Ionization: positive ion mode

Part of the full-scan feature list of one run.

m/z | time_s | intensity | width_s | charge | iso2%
138.057 | 70 | 7.9e0 | 4 | - | -
116.074 | 70 | 7.1e0 | 3 | - | -
276.122 | 71 | 3.1e1 | 6 | - | -
397.048 | 71 | 1.9e1 | 2 | - | -
101.022 | 71 | 7.4e0 | 5 | - | -
558.033 | 71 | 9.1e0 | 3 | - | -
407.018 | 71 | 3.0e0 | 5 | - | -
114.971 | 72 | 1.1e1 | 6 | - | -
158.962 | 72 | 1.9e1 | 7 | - | -
499.003 | 73 | 5.1e0 | 3 | - | -
349.983 | 73 | 1.1e1 | 4 | - | -
407.018 | 73 | 3.0e0 | 5 | - | -
102.091 | 74 | 7.1e0 | 2 | - | -
142.966 | 74 | 5.1e0 | 4 | - | -
126.973 | 74 | 4.5e0 | 4 | - | -
336.953 | 74 | 3.0e0 | 4 | - | -
114.977 | 74 | 1.1e1 | 5 | - | -
145.963 | 74 | 8.0e0 | 7 | - | -
396.035 | 75 | 3.2e1 | 13 | - | -
130.053 | 75 | 3.0e1 | 9 | - | -
158.969 | 75 | 2.5e1 | 2 | - | -
127.042 | 75 | 2.0e1 | 6 | - | -
128.953 | 75 | 2.0e1 | 16 | - | -
145.049 | 75 | 1.1e1 | 4 | - | -
143.958 | 75 | 8.6e0 | 10 | - | -
289.077 | 75 | 5.1e0 | 3 | - | -
141.961 | 76 | 3.7e1 | 9 | - | -
130.972 | 76 | 1.4e1 | 7 | - | -
143.962 | 76 | 1.0e1 | 7 | - | -
113.025 | 76 | 9.1e0 | 4 | - | -
233.014 | 76 | 6.3e0 | 3 | - | -
107.956 | 76 | 3.0e0 | 3 | - | -
152.061 | 76 | 3.5e1 | 3 | - | -
111.040 | 76 | 6.8e0 | 5 | - | -
275.996 | 77 | 3.8e1 | 7 | - | -
382.089 | 77 | 2.9e1 | 5 | - | -
460.201 | 77 | 2.4e1 | 4 | - | -
127.039 | 77 | 2.0e1 | 5 | - | -
460.211 | 77 | 3.2e1 | 4 | - | -
545.078 | 77 | 8.1e0 | 4 | - | -
